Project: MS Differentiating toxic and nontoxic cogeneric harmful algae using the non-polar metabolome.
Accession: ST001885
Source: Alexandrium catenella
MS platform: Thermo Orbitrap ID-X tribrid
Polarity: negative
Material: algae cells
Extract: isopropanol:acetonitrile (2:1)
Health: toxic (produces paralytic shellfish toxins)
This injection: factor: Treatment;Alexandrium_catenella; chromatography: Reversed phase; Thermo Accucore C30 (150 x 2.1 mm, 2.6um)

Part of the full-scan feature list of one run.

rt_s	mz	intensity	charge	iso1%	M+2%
46	305.903	8.8e4	-	-	-
46	396.751	8.4e4	-	-	-
46	224.966	8.3e4	-	-	-
46	259.863	7.5e4	-	-	-
46	320.886	7.1e4	-	-	-
47	214.937	1.3e5	-	-	-
47	276.954	1.2e5	-	-	-
47	462.896	1.1e5	-	-	-
47	167.937	1.1e5	-	-	-
47	456.925	1.1e5	-	-	-
47	398.905	8.5e4	-	-	-
47	192.959	8.3e4	-	-	-
47	474.036	7.6e4	-	-	-
47	336.949	7.5e4	-	-	-
47	158.909	7.2e4	-	-	-
48	216.981	4.0e5	-	-	-
48	502.918	2.3e5	1	39	29
48	207.949	1.4e5	-	-	-
48	258.062	1.2e5	-	-	-
48	209.962	1.1e5	-	-	-
48	382.859	8.0e4	-	-	-
48	168.038	7.9e4	-	-	-
48	310.093	6.9e4	-	-	-
48	263.070	6.9e4	-	-	-
49	237.044	4.2e5	1	13	-
49	264.052	3.2e5	1	19	-
49	310.070	2.4e5	1	24	32
49	278.908	2.2e5	-	-	-
49	220.098	2.2e5	-	-	-
49	209.944	2.1e5	-	-	-
49	192.067	1.6e5	-	-	-
49	351.075	1.4e5	-	-	-
49	181.017	1.4e5	-	-	-
49	297.870	1.2e5	-	-	-
49	294.039	1.1e5	-	-	-
49	293.080	1.0e5	-	-	-
49	434.195	1.0e5	-	-	-
49	279.124	1.0e5	-	-	-
49	161.944	9.5e4	-	-	-
49	365.137	8.7e4	-	-	-
49	187.083	8.6e4	-	-	-
49	392.888	8.3e4	-	-	-
49	393.123	8.2e4	-	-	-
49	270.076	7.8e4	-	-	-
49	264.125	7.3e4	-	-	-
49	173.030	3.0e5	-	-	-
49	266.044	2.1e5	-	-	-
49	295.119	1.6e5	-	-	-
49	423.143	1.5e5	-	-	-
49	415.138	1.4e5	-	-	-
49	332.150	1.2e5	-	-	-
49	333.111	1.0e5	-	-	-
49	407.111	1.0e5	-	-	-
49	292.119	9.2e4	-	-	-
49	326.065	9.2e4	-	-	-
49	280.905	8.7e4	-	-	-
49	280.047	8.5e4	-	-	-
49	347.126	8.4e4	-	-	-
49	403.117	8.0e4	-	-	-
49	341.124	7.8e4	-	-	-
49	174.829	7.1e4	-	-	-
49	196.911	7.0e4	-	-	-
49	373.124	6.9e4	-	-	-
50	297.134	3.9e5	1	15	-
50	724.506	2.9e5	1	25	-
50	379.116	2.2e5	-	-	-
50	167.002	1.7e5	-	-	-
50	307.096	1.6e5	-	-	-
50	166.833	1.4e5	-	-	-
50	361.142	1.4e5	-	-	-
50	377.137	1.1e5	-	-	-
50	253.109	1.1e5	-	-	-
50	343.116	9.1e4	-	-	-
50	381.113	8.1e4	-	-	-
50	213.044	7.0e4	-	-	-
50	1788.522	7.0e4	-	-	-
50	383.171	7.0e4	-	-	-
51	370.151	2.7e5	-	-	-
51	391.153	1.6e5	-	-	-
51	421.128	1.5e5	-	-	-
51	353.137	1.5e5	-	-	-
51	393.132	1.3e5	-	-	-
51	393.168	1.3e5	-	-	-
51	157.863	1.2e5	-	-	-
51	349.106	1.1e5	-	-	-
51	164.927	1.0e5	-	-	-
51	425.174	1.0e5	-	-	-
51	949.671	9.9e4	-	-	-
51	351.121	9.8e4	-	-	-
51	325.085	9.2e4	-	-	-
51	379.153	9.1e4	-	-	-
51	395.127	8.9e4	-	-	-
51	164.839	8.6e4	-	-	-
51	291.101	8.0e4	-	-	-
51	361.106	7.5e4	-	-	-
51	309.093	7.2e4	-	-	-
51	408.125	6.9e4	-	-	-
51	406.128	1.7e5	-	-	-
51	407.148	1.5e5	-	-	-
51	419.148	1.4e5	-	-	-
